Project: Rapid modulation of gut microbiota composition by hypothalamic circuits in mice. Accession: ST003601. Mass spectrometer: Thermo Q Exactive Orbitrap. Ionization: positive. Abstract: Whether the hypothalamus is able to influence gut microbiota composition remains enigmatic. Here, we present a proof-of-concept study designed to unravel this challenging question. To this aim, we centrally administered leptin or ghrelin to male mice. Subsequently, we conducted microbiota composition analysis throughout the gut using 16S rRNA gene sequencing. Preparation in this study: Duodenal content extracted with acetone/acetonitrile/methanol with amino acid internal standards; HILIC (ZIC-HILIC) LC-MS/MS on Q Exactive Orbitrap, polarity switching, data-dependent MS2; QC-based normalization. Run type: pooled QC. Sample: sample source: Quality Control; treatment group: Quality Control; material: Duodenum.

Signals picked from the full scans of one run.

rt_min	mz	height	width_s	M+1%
2.63	332.163	1.5e5	10	-
2.63	207.057	1.5e5	13	-
2.63	303.155	1.4e5	13	-
2.63	284.160	1.1e5	20	-
2.63	318.165	1.1e5	16	-
2.63	742.537	9.8e4	16	-
2.63	387.223	9.7e4	20	-
2.63	118.068	9.2e4	23	-
2.63	348.147	8.6e4	13	-
2.63	337.272	8.6e4	29	-
2.63	315.137	7.4e4	20	-
2.63	397.243	7.0e4	20	-
2.63	786.526	4.9e4	13	-
2.63	548.325	4.3e4	29	-
2.63	231.170	3.9e4	75	-
2.63	209.138	3.6e4	29	-
2.63	280.263	3.2e4	33	-
2.68	513.298	2.7e5	19	-
2.68	411.260	1.7e5	13	-
2.68	114.055	1.6e5	16	-
2.68	139.050	1.5e5	19	-
2.68	205.064	1.5e5	23	-
2.68	340.259	1.3e5	10	-
2.68	494.311	9.8e4	13	-
2.68	263.085	9.3e4	10	-
2.68	282.082	8.7e4	23	-
2.68	628.404	8.7e4	16	-
2.68	666.384	8.2e4	13	-
2.68	348.184	6.7e4	20	-
2.68	425.337	3.2e4	111	-
2.74	510.328	4.3e5	23	30
2.74	152.054	2.2e5	13	-
2.74	430.295	1.6e5	10	-
2.74	438.269	1.5e5	13	-
2.74	367.153	1.3e5	13	-
2.74	328.104	3.9e4	20	-
2.74	251.185	3.3e4	62	-
2.79	416.213	1.2e6	13	19
2.79	130.050	8.6e5	16	4
2.79	294.206	4.7e5	16	-
2.79	433.240	4.6e5	13	-
2.79	498.325	3.6e5	20	25
2.79	335.212	3.0e5	13	-
2.79	245.095	2.5e5	13	-
2.79	300.191	2.3e5	20	-
2.79	718.538	2.2e5	20	41
2.79	189.123	2.0e5	16	-
2.79	316.186	1.9e5	20	-
2.79	746.569	1.4e5	23	57
2.79	171.076	1.1e5	20	-
2.79	346.196	1.0e5	23	-
2.79	388.207	8.1e4	20	-
2.79	166.050	6.5e4	16	-
2.79	181.097	5.7e4	29	-
2.79	93.045	4.9e4	82	-
2.79	147.984	2.6e4	20	-
2.84	184.060	8.3e5	16	8
2.84	228.086	4.5e5	13	-
2.84	229.118	4.2e5	20	-
2.84	201.123	2.9e5	13	-
2.84	83.080	2.1e5	91	-
2.84	162.050	1.6e5	16	-
2.84	627.369	1.2e5	20	35
2.84	212.091	1.0e5	20	-
2.84	157.097	9.9e4	58	-
2.84	175.107	9.9e4	20	-
2.84	308.221	9.2e4	20	-
2.84	228.123	8.6e4	13	-
2.84	81.042	8.5e4	26	-
2.84	403.200	8.1e4	13	-
2.84	171.113	5.7e4	56	-
2.84	380.192	5.1e4	13	-
2.84	494.257	4.9e4	20	-
2.84	83.068	4.7e4	49	-
2.84	182.985	4.2e4	69	-
2.84	151.086	3.6e4	23	-
2.90	500.249	1.5e6	16	29
2.90	482.293	1.1e6	16	37
2.90	325.212	1.0e6	13	15
2.90	290.116	9.9e5	13	-
2.90	145.032	5.1e5	13	-
2.90	661.355	4.2e5	13	-
2.90	326.134	3.4e5	10	-
2.90	327.100	3.3e5	23	-
2.90	675.333	3.0e5	16	32
2.90	114.037	2.4e5	13	-
2.90	428.250	2.3e5	16	24
2.90	203.103	2.2e5	13	-
2.90	165.057	2.1e5	13	-
2.90	163.056	1.8e5	16	-
2.90	165.062	1.7e5	10	-
2.90	116.053	1.5e5	13	-
2.90	122.027	1.3e5	13	-
2.90	375.129	9.7e4	16	-
2.90	310.310	5.5e4	65	-
2.90	373.208	4.1e4	26	-
2.90	468.281	3.9e4	16	-
2.90	141.066	2.8e4	20	-
2.95	210.149	3.5e5	16	-
2.95	371.192	1.3e5	23	-
